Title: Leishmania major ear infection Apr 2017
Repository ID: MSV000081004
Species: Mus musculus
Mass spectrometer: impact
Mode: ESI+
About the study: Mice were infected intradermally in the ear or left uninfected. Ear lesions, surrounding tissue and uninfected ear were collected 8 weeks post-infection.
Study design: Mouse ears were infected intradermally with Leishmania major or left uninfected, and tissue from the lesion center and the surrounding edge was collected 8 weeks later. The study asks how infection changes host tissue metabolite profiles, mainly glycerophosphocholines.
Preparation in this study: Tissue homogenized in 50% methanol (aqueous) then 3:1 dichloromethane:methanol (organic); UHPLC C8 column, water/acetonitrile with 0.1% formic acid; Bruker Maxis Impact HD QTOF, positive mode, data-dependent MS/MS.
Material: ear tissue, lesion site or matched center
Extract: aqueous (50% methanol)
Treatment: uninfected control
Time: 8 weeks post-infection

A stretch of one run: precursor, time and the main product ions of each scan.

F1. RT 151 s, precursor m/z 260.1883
74.983 (53) / 77.044 (63) / 85.035 (999) / 86.033 (69) / 93.076 (115) / 98.990 (85) / 112.082 (53) / 113.104 (57) / 118.931 (63) / 121.099 (99) / 124.994 (59) / 128.006 (55) / 142.989 (81) / 155.064 (99) / 171.018 (53) / 172.986 (93) / 173.008 (55) / 173.085 (77) / 187.070 (77) / 189.982 (73) / 194.950 (69) / 201.073 (89) / 201.116 (87) / 213.045 (59) / 231.937 (61) / 234.111 (59) / 234.956 (95) / 252.963 (101)

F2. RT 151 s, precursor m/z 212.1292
81.079 (119) / 84.968 (999) / 85.969 (72) / 93.077 (76) / 96.998 (130) / 102.971 (76) / 103.065 (123) / 105.051 (69) / 105.955 (123) / 109.108 (105) / 114.098 (69) / 115.003 (115) / 119.064 (112) / 126.096 (83) / 131.095 (108) / 133.982 (173) / 142.990 (447) / 144.000 (123) / 150.983 (105) / 154.126 (108) / 157.014 (94) / 159.956 (83) / 165.048 (90) / 170.967 (112) / 174.989 (79) / 179.976 (112) / 185.047 (87) / 210.085 (177)

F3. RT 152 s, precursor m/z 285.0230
80.057 (77) / 92.057 (999) / 93.060 (85) / 108.051 (857) / 109.054 (88) / 110.066 (231) / 120.061 (43) / 130.022 (108) / 132.025 (34) / 156.017 (399) / 285.021 (40)

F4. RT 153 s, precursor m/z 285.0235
80.057 (114) / 92.056 (999) / 93.060 (52) / 108.051 (787) / 109.053 (32) / 110.066 (166) / 120.062 (55) / 130.021 (89) / 156.017 (270) / 285.024 (42)

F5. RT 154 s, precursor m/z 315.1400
81.077 (173) / 91.063 (250) / 95.068 (176) / 98.990 (115) / 99.034 (125) / 100.055 (122) / 104.060 (129) / 112.028 (474) / 113.030 (193) / 118.068 (125) / 120.073 (135) / 120.091 (264) / 122.068 (152) / 123.091 (115) / 128.019 (207) / 129.071 (173) / 131.062 (135) / 133.084 (227) / 138.061 (234) / 142.037 (494) / 151.064 (156) / 170.030 (999) / 172.022 (139) / 184.073 (115) / 186.115 (146) / 196.166 (125) / 196.182 (152) / 226.090 (180)

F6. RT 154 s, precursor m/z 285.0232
80.057 (106) / 92.057 (999) / 93.059 (46) / 108.050 (675) / 109.053 (34) / 110.066 (112) / 120.061 (33) / 130.023 (74) / 156.017 (226)

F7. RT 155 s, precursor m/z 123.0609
79.006 (54) / 80.057 (222) / 84.965 (104) / 90.955 (76) / 96.048 (71) / 97.004 (52) / 97.035 (47) / 105.077 (52) / 117.008 (56) / 123.062 (999)

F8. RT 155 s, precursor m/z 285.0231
80.056 (105) / 92.056 (999) / 108.051 (684) / 109.055 (31) / 110.066 (83) / 120.061 (41) / 130.022 (61) / 156.016 (167) / 236.998 (31) / 285.024 (39)

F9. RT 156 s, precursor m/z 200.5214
82.070 (196) / 84.088 (169) / 102.979 (189) / 106.998 (216) / 107.956 (189) / 108.056 (223) / 108.965 (196) / 110.078 (223) / 111.069 (297) / 114.975 (209) / 116.979 (283) / 125.007 (203) / 134.075 (203) / 135.034 (216) / 146.069 (203) / 157.969 (182) / 158.972 (405) / 159.074 (243) / 161.007 (182) / 166.958 (223) / 173.011 (560) / 174.987 (230) / 176.982 (797) / 177.994 (364) / 186.997 (425) / 193.980 (250) / 194.995 (999) / 198.046 (230)

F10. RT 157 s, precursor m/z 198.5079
86.013 (116) / 91.002 (183) / 97.018 (134) / 105.052 (112) / 106.987 (129) / 115.063 (129) / 120.959 (187) / 124.061 (156) / 128.956 (281) / 129.061 (170) / 137.975 (165) / 138.967 (277) / 144.972 (147) / 147.004 (120) / 152.945 (107) / 156.971 (259) / 163.998 (468) / 165.001 (138) / 168.971 (120) / 173.003 (486) / 174.985 (999) / 176.986 (490) / 177.995 (375) / 186.999 (450) / 187.212 (156) / 192.987 (384) / 193.967 (232) / 194.993 (227)

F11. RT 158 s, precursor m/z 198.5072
79.003 (147) / 81.077 (230) / 93.010 (147) / 95.018 (211) / 97.017 (323) / 103.952 (137) / 112.118 (171) / 114.977 (147) / 135.138 (181) / 138.961 (171) / 139.051 (186) / 140.965 (157) / 152.151 (196) / 153.017 (176) / 156.980 (240) / 158.978 (240) / 164.207 (162) / 173.002 (211) / 174.985 (999) / 175.980 (225) / 176.988 (240) / 177.018 (323) / 177.989 (142) / 183.099 (264) / 186.997 (157) / 192.990 (553) / 193.980 (225) / 194.988 (343)

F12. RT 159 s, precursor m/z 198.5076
74.938 (187) / 93.077 (298) / 95.012 (154) / 97.010 (159) / 100.995 (125) / 107.956 (115) / 110.077 (120) / 120.968 (187) / 125.009 (303) / 129.054 (130) / 132.969 (173) / 135.086 (115) / 142.055 (144) / 154.935 (120) / 154.980 (159) / 156.978 (235) / 159.993 (173) / 161.020 (125) / 163.997 (322) / 170.972 (139) / 173.003 (159) / 174.980 (999) / 176.985 (355) / 177.997 (269) / 187.002 (120) / 189.966 (115) / 192.983 (288) / 194.995 (413)

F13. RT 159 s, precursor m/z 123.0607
78.042 (121) / 79.048 (72) / 80.057 (490) / 84.969 (139) / 93.077 (46) / 96.052 (216) / 105.047 (64) / 123.063 (999)

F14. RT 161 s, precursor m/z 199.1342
81.075 (213) / 83.090 (136) / 91.030 (175) / 91.059 (107) / 97.015 (213) / 104.052 (116) / 105.051 (97) / 105.077 (150) / 107.091 (102) / 107.955 (213) / 123.015 (116) / 125.008 (330) / 134.991 (204) / 138.967 (145) / 143.133 (141) / 147.038 (209) / 150.963 (145) / 154.126 (136) / 156.966 (209) / 157.019 (199) / 158.972 (213) / 160.001 (121) / 172.998 (131) / 174.936 (102) / 174.985 (999) / 176.986 (451) / 181.127 (160) / 194.997 (281)

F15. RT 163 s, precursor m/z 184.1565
81.079 (139) / 84.089 (62) / 85.072 (616) / 90.950 (139) / 99.109 (67) / 100.082 (64) / 103.012 (67) / 112.070 (69) / 115.987 (79) / 116.976 (94) / 117.983 (64) / 125.944 (82) / 131.982 (114) / 132.072 (64) / 133.986 (146) / 136.998 (89) / 138.973 (96) / 140.984 (87) / 142.990 (158) / 156.143 (999) / 156.975 (114) / 157.021 (89) / 157.144 (64) / 158.143 (64) / 163.966 (59) / 165.060 (77) / 170.970 (62) / 184.155 (183)

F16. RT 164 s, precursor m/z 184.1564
74.939 (50) / 84.090 (63) / 84.966 (110) / 85.070 (473) / 90.955 (50) / 91.061 (52) / 94.007 (65) / 97.975 (95) / 102.100 (78) / 102.963 (54) / 105.076 (75) / 106.953 (52) / 114.098 (52) / 116.974 (194) / 117.990 (54) / 118.973 (63) / 133.982 (54) / 134.002 (69) / 141.958 (63) / 142.969 (58) / 142.993 (104) / 151.064 (56) / 154.116 (99) / 156.143 (999) / 170.057 (84) / 170.942 (82) / 174.994 (65) / 184.157 (211)

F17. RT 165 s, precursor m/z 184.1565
82.072 (145) / 83.056 (123) / 85.064 (673) / 85.968 (145) / 90.022 (239) / 100.082 (311) / 111.976 (217) / 115.968 (203) / 116.979 (774) / 117.986 (217) / 118.951 (174) / 118.974 (188) / 119.973 (210) / 126.097 (181) / 132.082 (188) / 134.946 (246) / 141.959 (166) / 143.971 (203) / 151.998 (203) / 156.145 (999) / 156.973 (159) / 160.041 (369) / 168.084 (152) / 172.953 (181) / 172.968 (246) / 174.959 (166) / 174.985 (174) / 177.980 (210)

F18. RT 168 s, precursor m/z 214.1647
75.036 (143) / 77.010 (139) / 79.028 (698) / 81.024 (115) / 81.074 (105) / 84.052 (100) / 84.968 (999) / 95.015 (120) / 95.076 (91) / 95.094 (253) / 97.055 (158) / 103.012 (167) / 107.980 (100) / 118.953 (96) / 129.056 (129) / 149.100 (105) / 150.976 (100) / 152.122 (148) / 157.021 (115) / 163.073 (124) / 166.977 (143) / 173.136 (100) / 178.925 (105) / 180.013 (105) / 181.095 (105) / 186.932 (110) / 196.143 (134) / 201.085 (105)

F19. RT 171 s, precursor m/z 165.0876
76.933 (50) / 84.966 (999) / 84.989 (65) / 94.072 (137) / 95.015 (467) / 96.017 (162) / 98.982 (87) / 102.962 (53) / 102.976 (93) / 103.063 (112) / 105.047 (65) / 107.065 (75) / 113.086 (75) / 118.081 (68) / 122.103 (62) / 124.091 (221) / 125.982 (100) / 133.986 (112) / 136.948 (65) / 138.977 (81) / 147.092 (81) / 148.039 (34) / 154.075 (96) / 159.038 (65)

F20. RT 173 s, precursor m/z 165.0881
75.956 (79) / 78.992 (57) / 84.967 (999) / 95.020 (69) / 96.074 (54) / 97.011 (67) / 102.975 (153) / 116.975 (89) / 120.076 (42) / 120.091 (62) / 120.967 (74) / 120.983 (64) / 123.049 (67) / 123.992 (96) / 125.991 (72) / 132.075 (47) / 142.987 (59) / 151.004 (79) / 151.072 (35)

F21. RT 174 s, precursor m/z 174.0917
77.006 (76) / 80.998 (69) / 82.986 (64) / 86.011 (160) / 90.912 (107) / 95.015 (999) / 97.019 (97) / 97.980 (97) / 97.999 (84) / 99.010 (86) / 100.082 (79) / 104.014 (58) / 108.024 (74) / 108.994 (94) / 116.984 (76) / 117.972 (69) / 118.988 (66) / 122.024 (119) / 126.957 (81) / 127.979 (58) / 133.987 (69) / 134.069 (76) / 134.949 (158) / 135.960 (94) / 141.960 (58) / 150.019 (104) / 152.997 (114) / 168.983 (71)

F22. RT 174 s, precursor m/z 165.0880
77.997 (102) / 79.027 (91) / 84.967 (999) / 86.010 (253) / 91.059 (57) / 94.072 (65) / 95.015 (156) / 97.000 (74) / 98.983 (57) / 102.022 (176) / 102.976 (360) / 103.059 (156) / 103.866 (37) / 105.051 (57) / 110.071 (99) / 120.092 (148) / 121.108 (68) / 123.085 (99) / 125.993 (60) / 128.954 (51) / 130.054 (99) / 134.980 (45) / 135.114 (74) / 142.990 (204) / 152.999 (139) / 161.003 (94) / 162.996 (45)

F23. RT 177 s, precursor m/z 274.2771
84.966 (22) / 88.083 (368) / 102.097 (81) / 106.092 (114) / 115.944 (21) / 117.075 (21) / 119.091 (24) / 157.017 (39) / 158.976 (21) / 172.975 (35) / 173.006 (19) / 175.005 (30) / 186.924 (27) / 188.074 (27) / 193.085 (24) / 203.947 (22) / 205.968 (39) / 210.220 (19) / 230.248 (32) / 231.250 (30) / 234.957 (90) / 236.012 (24) / 252.958 (27) / 253.929 (21) / 256.268 (67) / 257.274 (40) / 264.001 (30) / 274.276 (999)

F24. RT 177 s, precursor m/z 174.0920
82.078 (153) / 86.010 (217) / 95.016 (999) / 95.089 (149) / 100.973 (145) / 104.010 (98) / 107.090 (123) / 108.020 (136) / 110.968 (153) / 114.003 (140) / 114.040 (149) / 115.055 (128) / 116.016 (136) / 116.938 (140) / 116.976 (170) / 117.985 (106) / 122.025 (179) / 123.044 (149) / 124.021 (149) / 126.997 (191) / 132.005 (200) / 133.019 (106) / 133.032 (123) / 134.982 (132) / 150.027 (170) / 151.080 (98) / 152.998 (170) / 168.988 (106)

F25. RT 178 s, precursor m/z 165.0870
84.966 (999) / 86.013 (145) / 93.096 (58) / 95.019 (152) / 96.012 (69) / 98.992 (58) / 102.976 (138) / 103.057 (136) / 104.007 (60) / 105.073 (71) / 108.968 (58) / 120.090 (55) / 120.986 (131) / 121.078 (69) / 123.000 (32) / 125.990 (48) / 133.067 (41) / 133.980 (32) / 136.958 (37) / 137.112 (64) / 139.004 (81) / 142.985 (76) / 147.003 (55) / 148.045 (55) / 152.997 (44)

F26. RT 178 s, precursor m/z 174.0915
77.005 (115) / 79.006 (57) / 79.028 (71) / 79.064 (87) / 81.000 (97) / 81.079 (65) / 86.008 (206) / 88.018 (71) / 93.018 (93) / 95.015 (999) / 96.018 (63) / 97.996 (83) / 100.946 (73) / 102.021 (119) / 102.975 (69) / 103.009 (57) / 110.916 (57) / 116.957 (81) / 120.042 (61) / 122.022 (260) / 123.048 (71) / 142.989 (69) / 150.019 (123) / 151.071 (99) / 155.025 (81) / 159.027 (113) / 164.052 (59) / 169.044 (75)

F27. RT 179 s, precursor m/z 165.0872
79.026 (133) / 84.966 (999) / 86.011 (370) / 87.009 (87) / 88.011 (71) / 93.018 (90) / 94.114 (114) / 95.015 (457) / 97.000 (82) / 102.021 (71) / 102.975 (368) / 103.012 (93) / 103.059 (122) / 104.021 (82) / 110.048 (177) / 114.043 (98) / 118.952 (63) / 120.084 (63) / 123.052 (71) / 124.093 (73) / 138.027 (79) / 138.996 (139) / 139.082 (73) / 142.069 (76) / 150.061 (95) / 152.990 (106) / 157.003 (73) / 163.008 (82)

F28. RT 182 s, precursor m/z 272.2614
79.063 (229) / 80.064 (47) / 81.077 (98) / 82.069 (55) / 84.088 (51) / 86.071 (67) / 91.060 (89) / 93.076 (135) / 94.074 (63) / 95.093 (59) / 96.088 (95) / 107.094 (89) / 110.107 (70) / 115.971 (40) / 125.099 (63) / 132.969 (56) / 137.075 (42) / 139.008 (42) / 143.096 (61) / 155.084 (40) / 158.993 (40) / 180.933 (41) / 200.947 (41) / 224.240 (244) / 236.244 (103) / 237.228 (52) / 254.251 (999) / 255.255 (165)

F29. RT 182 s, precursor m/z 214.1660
75.035 (104) / 79.028 (999) / 79.057 (104) / 80.029 (144) / 84.967 (951) / 87.038 (104) / 93.046 (122) / 93.064 (115) / 94.042 (92) / 95.088 (118) / 99.072 (144) / 107.055 (107) / 109.029 (111) / 113.022 (85) / 113.033 (100) / 115.051 (122) / 117.079 (207) / 118.083 (152) / 135.985 (148) / 136.068 (111) / 137.099 (89) / 144.002 (104) / 155.077 (85) / 155.127 (266) / 170.944 (92) / 174.005 (89) / 192.141 (163) / 194.958 (137)

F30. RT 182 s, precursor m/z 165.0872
77.007 (107) / 80.021 (79) / 83.098 (110) / 84.967 (999) / 86.009 (300) / 87.050 (76) / 95.015 (477) / 96.016 (73) / 102.980 (70) / 104.011 (125) / 104.030 (98) / 107.021 (73) / 111.030 (101) / 113.048 (64) / 116.973 (131) / 120.088 (95) / 120.987 (79) / 123.050 (107) / 124.015 (64) / 129.072 (98) / 138.029 (58) / 138.996 (101) / 140.957 (70) / 142.989 (73) / 143.022 (79) / 150.978 (113) / 154.988 (95) / 157.018 (55)

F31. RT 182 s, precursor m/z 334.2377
92.953 (105) / 97.036 (123) / 98.000 (173) / 107.054 (128) / 117.074 (132) / 120.081 (187) / 159.036 (132) / 185.017 (114) / 185.956 (141) / 190.970 (173) / 194.150 (114) / 205.199 (110) / 206.115 (201) / 222.025 (114) / 230.096 (114) / 231.055 (201) / 238.970 (114) / 246.932 (119) / 250.928 (214) / 268.967 (141) / 278.931 (173) / 285.912 (110) / 287.930 (164) / 290.905 (119) / 296.268 (160) / 332.199 (192) / 332.224 (287) / 334.234 (999)

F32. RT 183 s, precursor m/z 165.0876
74.982 (96) / 78.005 (89) / 79.045 (64) / 79.059 (89) / 84.967 (999) / 85.007 (43) / 86.012 (153) / 90.031 (121) / 92.026 (92) / 94.902 (107) / 95.017 (530) / 96.090 (82) / 97.975 (121) / 102.021 (114) / 102.975 (348) / 109.011 (78) / 118.068 (92) / 120.086 (82) / 131.025 (110) / 138.992 (64) / 139.060 (135) / 142.981 (78) / 148.999 (82) / 150.980 (64) / 151.981 (92) / 152.998 (92)

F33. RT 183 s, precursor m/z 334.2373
95.025 (70) / 104.108 (98) / 105.979 (70) / 117.076 (103) / 119.023 (75) / 123.090 (73) / 147.000 (84) / 149.100 (81) / 153.011 (126) / 157.036 (89) / 167.951 (100) / 206.125 (75) / 214.950 (81) / 222.927 (84) / 248.944 (117) / 248.985 (78) / 260.909 (75) / 265.117 (81) / 275.098 (81) / 275.232 (117) / 279.183 (103) / 290.908 (95) / 300.846 (109) / 312.881 (89) / 312.935 (148) / 331.205 (84) / 332.228 (184) / 334.236 (999)

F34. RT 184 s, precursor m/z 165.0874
75.998 (32) / 77.004 (50) / 79.027 (41) / 84.967 (999) / 86.012 (291) / 87.008 (46) / 93.963 (47) / 95.015 (283) / 96.016 (43) / 101.869 (52) / 102.973 (149) / 104.008 (50) / 110.043 (41) / 114.036 (34) / 116.980 (35) / 120.089 (90) / 121.095 (32) / 122.066 (49) / 126.050 (47) / 134.989 (43) / 136.934 (32) / 142.991 (53) / 150.982 (32) / 151.077 (127) / 155.009 (40) / 157.009 (32) / 159.014 (34) / 162.016 (35)

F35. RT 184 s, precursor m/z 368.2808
79.062 (177) / 84.086 (106) / 84.967 (165) / 85.034 (999) / 105.075 (216) / 117.078 (201) / 129.072 (130) / 136.936 (110) / 140.001 (110) / 144.100 (126) / 157.830 (224) / 170.004 (110) / 173.019 (114) / 176.051 (157) / 182.034 (126) / 198.978 (138) / 203.027 (153) / 216.937 (110) / 216.980 (397) / 218.884 (201) / 231.925 (150) / 262.914 (138) / 264.938 (126) / 293.216 (126) / 294.150 (110) / 308.265 (161) / 308.922 (110) / 366.259 (126)

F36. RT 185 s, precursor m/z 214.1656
75.033 (264) / 77.009 (66) / 79.029 (999) / 82.061 (66) / 84.086 (68) / 84.966 (446) / 91.064 (96) / 91.912 (104) / 93.043 (124) / 95.022 (66) / 96.097 (71) / 102.978 (114) / 111.070 (86) / 115.062 (66) / 117.075 (71) / 120.994 (147) / 121.078 (86) / 135.090 (81) / 145.106 (81) / 155.003 (66) / 155.093 (79) / 157.009 (74) / 173.144 (134) / 179.000 (68) / 187.035 (81) / 191.153 (71) / 192.146 (74) / 210.911 (68)

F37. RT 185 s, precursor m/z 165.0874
74.976 (55) / 77.006 (68) / 80.030 (93) / 81.009 (100) / 81.042 (63) / 84.967 (999) / 86.013 (75) / 95.015 (409) / 95.059 (58) / 96.017 (108) / 98.029 (75) / 104.024 (70) / 113.984 (88) / 115.973 (55) / 120.089 (120) / 120.986 (158) / 123.051 (83) / 125.992 (75) / 128.983 (88) / 134.979 (118) / 137.030 (70) / 142.995 (90) / 143.070 (75) / 151.075 (95) / 152.993 (115) / 154.937 (65) / 154.979 (85) / 155.044 (85)

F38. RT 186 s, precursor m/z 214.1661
75.032 (44) / 77.013 (200) / 79.028 (999) / 80.029 (99) / 81.009 (35) / 84.968 (359) / 88.998 (36) / 93.044 (54) / 95.023 (133) / 97.038 (48) / 97.056 (34) / 101.047 (42) / 102.978 (74) / 103.066 (57) / 107.060 (56) / 115.967 (35) / 117.079 (77) / 131.095 (59) / 132.908 (32) / 138.995 (34) / 145.071 (32) / 153.049 (32) / 155.132 (39) / 157.068 (41) / 169.000 (43) / 173.142 (57) / 191.147 (39) / 192.147 (42)

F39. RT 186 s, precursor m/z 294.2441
79.062 (265) / 81.041 (205) / 81.077 (181) / 93.076 (181) / 104.965 (163) / 105.076 (218) / 107.094 (293) / 109.071 (209) / 138.995 (279) / 149.027 (177) / 154.946 (376) / 156.937 (172) / 157.002 (999) / 158.996 (167) / 159.046 (158) / 162.949 (163) / 168.991 (163) / 171.117 (167) / 172.957 (205) / 173.001 (251) / 174.023 (195) / 175.005 (279) / 176.015 (190) / 190.965 (246) / 192.896 (167) / 195.073 (209) / 219.930 (181) / 271.135 (265)

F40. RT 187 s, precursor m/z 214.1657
75.033 (198) / 77.012 (184) / 77.049 (67) / 79.029 (999) / 80.030 (76) / 84.968 (437) / 85.071 (76) / 95.022 (139) / 95.088 (74) / 97.037 (88) / 97.056 (61) / 107.091 (59) / 109.107 (63) / 111.068 (76) / 115.081 (61) / 117.079 (170) / 118.037 (80) / 120.985 (108) / 126.099 (67) / 129.053 (82) / 131.059 (59) / 142.000 (57) / 145.026 (61) / 156.042 (86) / 156.140 (63) / 161.077 (63) / 192.171 (84) / 194.944 (67)

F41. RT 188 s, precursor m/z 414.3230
81.076 (48) / 84.087 (65) / 85.035 (999) / 91.060 (34) / 95.091 (112) / 107.057 (61) / 109.104 (40) / 120.953 (33) / 123.122 (56) / 133.108 (34) / 136.069 (46) / 144.105 (51) / 145.028 (42) / 167.974 (33) / 184.077 (50) / 196.956 (32) / 217.074 (32) / 227.024 (33) / 232.944 (37) / 239.026 (31) / 269.050 (33) / 297.903 (32) / 342.934 (34) / 370.879 (39) / 396.827 (38) / 412.252 (31) / 414.323 (449)

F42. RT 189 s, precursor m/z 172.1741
74.983 (120) / 79.007 (232) / 88.080 (140) / 88.960 (212) / 92.032 (128) / 97.013 (464) / 102.097 (276) / 102.958 (128) / 103.042 (100) / 106.997 (232) / 107.960 (148) / 116.978 (168) / 120.032 (104) / 126.034 (136) / 129.985 (116) / 130.012 (104) / 131.005 (168) / 140.011 (164) / 144.987 (224) / 147.000 (108) / 148.025 (152) / 148.979 (124) / 148.995 (108) / 157.007 (180) / 157.993 (196) / 158.017 (232) / 158.999 (108) / 172.174 (999)

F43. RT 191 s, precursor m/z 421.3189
125.076 (59) / 126.061 (36) / 208.149 (60) / 209.133 (119) / 218.134 (49) / 275.182 (71) / 276.182 (31) / 292.203 (152) / 293.193 (59) / 302.188 (124) / 376.261 (999) / 377.266 (191) / 394.273 (76) / 421.319 (45)

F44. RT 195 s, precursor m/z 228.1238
158.055 (122) / 176.064 (639) / 177.067 (72) / 178.096 (67) / 182.039 (87) / 183.089 (95) / 192.092 (177) / 194.074 (770) / 198.034 (78) / 199.044 (117) / 201.797 (63) / 202.094 (185) / 205.238 (64) / 209.103 (156) / 212.087 (97) / 216.126 (71) / 217.053 (169) / 217.117 (999) / 218.074 (170) / 218.122 (83) / 223.072 (75) / 226.120 (120)

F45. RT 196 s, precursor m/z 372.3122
84.088 (39) / 85.035 (999) / 86.039 (50) / 124.092 (48) / 125.075 (133) / 144.105 (34) / 208.150 (83) / 209.132 (78) / 218.135 (63) / 275.176 (42) / 292.203 (76) / 293.187 (40) / 302.189 (76) / 313.238 (43) / 372.314 (165)

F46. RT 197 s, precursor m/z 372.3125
84.086 (48) / 85.036 (999) / 86.039 (61) / 125.075 (115) / 208.148 (50) / 209.133 (71) / 219.113 (35) / 275.175 (54) / 292.206 (45) / 302.189 (44) / 372.312 (150)

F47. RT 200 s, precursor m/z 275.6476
79.062 (250) / 81.078 (999) / 86.068 (93) / 86.103 (118) / 91.062 (245) / 93.077 (463) / 95.053 (98) / 95.089 (340) / 104.113 (98) / 109.107 (178) / 114.976 (108) / 121.110 (90) / 125.001 (135) / 163.118 (115) / 170.155 (100) / 170.989 (115) / 173.134 (98) / 184.075 (105) / 198.974 (140) / 205.951 (98) / 213.937 (228) / 216.942 (113) / 217.201 (118) / 231.939 (120) / 234.955 (208) / 252.951 (93) / 256.032 (100) / 261.227 (305)

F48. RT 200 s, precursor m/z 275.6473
79.063 (810) / 80.066 (117) / 81.077 (999) / 83.060 (101) / 84.964 (96) / 86.066 (115) / 91.060 (319) / 93.077 (237) / 95.094 (556) / 97.072 (132) / 100.082 (125) / 105.075 (300) / 107.093 (235) / 109.109 (137) / 112.996 (175) / 119.092 (237) / 121.107 (163) / 133.108 (122) / 141.073 (101) / 147.121 (160) / 184.077 (213) / 190.967 (105) / 201.935 (117) / 203.962 (101) / 234.952 (153) / 243.222 (172) / 252.961 (122) / 261.226 (108)

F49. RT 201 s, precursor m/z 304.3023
91.061 (999) / 92.065 (63) / 212.241 (149) / 304.303 (191)

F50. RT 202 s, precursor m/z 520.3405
81.078 (69) / 86.104 (365) / 88.046 (53) / 98.991 (64) / 104.112 (58) / 125.005 (366) / 184.078 (999) / 185.082 (80) / 337.276 (48) / 339.290 (33) / 520.342 (69)

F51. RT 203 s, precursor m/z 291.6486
77.046 (167) / 79.061 (539) / 81.078 (562) / 86.103 (418) / 95.091 (242) / 98.990 (232) / 102.935 (195) / 105.008 (163) / 107.093 (158) / 119.024 (158) / 119.090 (218) / 125.013 (163) / 136.938 (999) / 137.014 (186) / 154.944 (572) / 157.019 (195) / 172.955 (822) / 175.997 (270) / 176.925 (158) / 184.076 (237) / 190.969 (827) / 192.961 (283) / 194.051 (190) / 216.984 (279) / 240.104 (311) / 262.915 (153) / 266.952 (163) / 269.107 (153)
